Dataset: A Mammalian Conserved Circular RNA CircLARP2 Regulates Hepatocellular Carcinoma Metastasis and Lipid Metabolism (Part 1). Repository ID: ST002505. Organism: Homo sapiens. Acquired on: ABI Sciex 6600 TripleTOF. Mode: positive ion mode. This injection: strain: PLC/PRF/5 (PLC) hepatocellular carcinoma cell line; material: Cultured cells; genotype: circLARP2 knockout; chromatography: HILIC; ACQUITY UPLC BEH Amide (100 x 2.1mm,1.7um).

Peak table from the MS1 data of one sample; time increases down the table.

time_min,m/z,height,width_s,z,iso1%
1.04,173.069,5.4e3,16,-,-
1.04,334.292,4.3e3,15,-,-
1.04,280.259,3.6e3,7,-,-
1.04,145.077,3.1e3,8,-,-
1.04,433.278,2.4e3,9,-,-
1.05,313.270,4.7e3,9,-,-
1.05,146.059,3.2e3,33,-,-
1.05,725.549,2.6e3,13,-,-
1.06,201.159,1.5e4,10,1,14
1.06,258.278,1.2e4,19,-,-
1.06,218.093,4.4e3,10,-,-
1.06,257.101,3.5e3,9,1,23
1.06,285.177,2.8e3,5,-,-
1.07,184.133,1.0e4,9,-,-
1.08,261.127,1.2e4,8,-,-
1.08,291.269,1.1e4,13,1,10
1.08,241.154,2.6e3,11,-,-
1.08,265.112,2.6e3,4,-,-
1.09,256.175,5.4e3,7,-,-
1.09,354.331,3.3e3,4,-,-
1.09,157.073,3.1e3,6,-,-
1.11,102.054,1.7e4,11,1,6
1.11,133.085,1.3e4,11,-,-
1.11,285.097,6.6e3,35,-,-
1.11,354.337,5.0e3,7,1,24
1.11,221.092,3.0e3,5,-,-
1.11,311.184,2.9e3,4,-,-
1.11,406.353,2.6e3,5,-,-
1.11,286.101,2.3e3,15,-,-
1.13,177.112,8.2e3,21,-,-
1.13,400.376,2.6e3,5,1,25
1.13,262.131,2.3e3,11,-,-
1.14,60.044,7.5e3,14,-,-
1.14,404.333,3.7e3,5,-,-
1.14,402.390,3.4e3,6,-,-
1.14,136.061,3.1e3,7,-,-
1.14,312.324,2.7e3,15,-,-
1.14,270.277,2.6e3,13,-,-
1.14,139.112,2.1e3,21,-,-
1.15,111.089,3.5e3,6,-,-
1.15,485.501,3.4e3,10,1,41
1.15,217.106,2.7e3,29,-,-
1.15,329.316,2.7e3,5,-,-
1.15,306.159,2.1e3,14,-,-
1.16,399.026,3.5e3,13,1,29
1.16,335.107,2.8e3,5,-,-
1.17,98.023,2.7e3,9,-,-
1.17,398.432,2.2e3,6,-,-
1.17,116.052,2.1e3,13,-,-
1.18,374.360,1.5e4,8,-,-
1.18,301.368,5.3e3,8,-,-
1.18,205.088,2.9e3,5,-,-
1.18,784.575,2.3e3,12,-,-
1.19,284.292,4.4e3,10,-,-
1.19,270.313,3.2e3,15,-,-
1.19,365.159,2.9e3,5,-,-
1.19,221.089,2.5e3,8,-,-
1.19,284.333,2.4e3,6,-,-
1.21,157.079,3.4e3,3,-,-
1.21,321.130,2.7e3,16,-,-
1.21,324.286,2.2e3,7,-,-
1.22,305.156,1.3e4,15,-,-
1.22,115.050,6.5e3,5,-,-
1.22,131.088,5.4e3,10,-,-
1.22,125.069,5.2e3,10,-,-
1.22,286.312,4.4e3,5,-,-
1.22,207.120,2.1e3,7,-,-
1.23,70.065,1.8e4,14,-,-
1.23,176.068,3.5e3,24,-,-
1.23,296.134,3.5e3,7,1,21
1.23,310.310,3.1e3,12,-,-
1.23,372.227,2.8e3,12,-,-
1.24,277.282,4.6e3,3,-,-
1.24,334.293,3.2e3,3,-,-
1.24,100.075,2.4e3,36,-,-
1.25,177.110,7.0e3,4,-,-
1.25,219.214,4.9e3,7,-,-
1.25,272.257,3.8e3,8,-,-
1.25,192.158,2.4e3,6,-,-
1.26,339.346,7.9e3,8,-,-
1.26,610.179,2.5e3,83,-,-
1.26,809.579,2.3e3,8,-,-
1.26,611.178,2.2e3,4,-,-
1.27,273.427,1.6e4,8,-,-
1.27,256.262,1.2e4,7,1,17
1.27,107.049,9.4e3,33,-,-
1.27,296.256,8.1e3,6,1,22
1.27,372.344,3.8e3,8,-,-
1.27,257.261,2.7e3,6,-,-
1.27,221.153,2.5e3,8,-,-
1.27,303.106,2.4e3,34,-,-
1.27,790.572,2.2e3,10,-,-
1.27,414.998,2.1e3,18,-,-
1.28,374.361,1.3e4,9,-,-
1.28,675.540,2.3e3,40,1,50
1.29,277.288,5.8e3,3,-,-
1.29,377.046,5.6e3,11,-,-
1.29,134.081,3.6e3,10,-,-
1.29,389.113,2.7e3,12,-,-
1.30,211.107,1.3e4,10,1,15
1.30,218.091,8.2e3,66,-,-
1.30,372.225,3.6e3,4,-,-
1.30,754.538,2.7e3,11,-,-
1.30,286.103,2.3e3,21,-,-
1.30,360.366,2.3e3,5,-,-
1.30,788.608,2.2e3,9,-,-
1.30,766.575,2.1e3,4,-,-
1.31,339.343,1.1e4,40,-,-
1.31,390.357,6.0e3,7,1,27
1.31,762.594,4.7e3,14,-,-
1.31,207.123,4.2e3,69,-,-
1.31,221.094,3.2e3,12,-,-
1.31,536.162,2.5e3,31,1,44
1.31,255.159,2.1e3,8,-,-
1.32,131.090,4.0e3,5,-,-
1.32,195.122,3.9e3,5,-,-
1.32,317.315,3.4e3,3,-,-
1.32,260.257,3.4e3,7,-,-
1.32,81.033,3.2e3,10,-,-
1.32,288.252,2.8e3,35,-,-
1.32,365.155,2.8e3,11,-,-
1.32,316.288,2.7e3,6,-,-
1.32,748.523,2.6e3,24,-,-
1.32,287.312,2.2e3,4,-,-
1.34,205.085,4.1e3,88,-,-
1.34,390.258,3.0e3,14,-,-
1.34,706.541,2.7e3,9,-,-
1.34,377.042,2.6e3,17,-,-
1.34,139.110,2.1e3,23,-,-
1.36,158.059,3.9e3,74,-,-
1.37,231.249,3.7e3,6,-,-
1.37,279.158,2.7e3,92,-,-
1.38,357.062,6.7e3,8,-,-
1.38,254.210,2.3e3,7,-,-
1.39,149.023,6.5e3,103,-,-
1.39,175.084,6.4e3,7,-,-
1.39,113.034,3.7e3,7,-,-
1.39,245.483,3.3e3,7,-,-
1.40,349.181,6.4e3,10,-,-
1.40,108.054,3.8e3,32,-,-
1.40,372.233,3.8e3,10,-,-
1.40,706.531,2.1e3,10,-,-
1.41,126.065,3.9e3,12,-,-
1.41,225.082,3.0e3,10,-,-
1.42,226.180,3.4e3,10,-,-
1.44,203.102,1.5e4,11,1,12
1.47,334.294,7.0e3,10,1,22
1.47,312.361,2.4e3,12,-,-
1.47,286.140,2.1e3,14,-,-
1.48,147.075,9.7e3,13,1,10
1.48,357.064,6.3e3,12,-,-
1.48,148.039,6.1e3,63,1,17
1.48,122.058,2.3e3,19,-,-
1.48,310.312,2.1e3,12,-,-
1.49,399.023,3.2e3,22,-,-
1.50,168.065,1.3e4,13,-,-
1.50,393.206,3.1e3,20,1,27
1.51,476.302,1.1e4,18,-,-
1.51,137.065,2.4e3,4,-,-
1.52,146.059,2.3e3,30,-,-
1.53,368.132,7.1e3,16,-,-
1.53,284.331,4.3e3,15,1,22
1.53,314.089,2.8e3,17,-,-
1.53,390.254,2.6e3,7,-,-
1.53,297.177,2.1e3,7,-,-
1.57,406.350,3.8e3,8,1,30
1.59,250.093,1.3e4,15,1,17
1.59,265.269,2.4e3,11,-,-
1.63,415.251,1.1e4,18,-,-
1.63,513.531,3.6e3,8,-,-
1.64,306.263,1.4e4,18,1,20
1.64,301.094,3.8e3,16,-,-
1.64,297.173,3.1e3,11,-,-
1.64,372.291,2.3e3,32,-,-
1.65,145.075,4.5e3,38,-,-
1.65,163.042,4.2e3,16,-,-
1.65,157.076,2.8e3,4,-,-
1.65,119.035,2.8e3,13,-,-
1.65,437.232,2.7e3,9,1,24
1.66,485.502,7.4e3,7,1,40
1.66,84.044,4.2e3,15,-,-
1.67,433.280,9.3e3,19,1,26
1.67,270.315,3.0e3,19,1,26
1.67,272.292,2.7e3,9,-,-
1.67,82.052,2.5e3,68,-,-
1.68,111.054,1.5e4,64,-,-
1.68,359.133,4.6e3,14,-,-
1.68,416.255,2.7e3,14,-,-
1.69,173.070,3.7e3,61,-,-
1.69,457.469,2.8e3,7,-,-
1.72,161.091,1.1e4,15,1,10
1.72,283.284,2.4e3,7,-,-
1.72,344.260,2.2e3,21,1,33
1.74,108.054,2.7e3,34,-,-
1.74,260.221,2.5e3,13,-,-
1.75,157.075,2.9e3,41,-,-
1.75,310.308,2.2e3,61,-,-
1.75,272.183,2.1e3,9,-,-
1.76,145.075,4.2e3,40,-,-
1.76,125.069,2.5e3,5,-,-
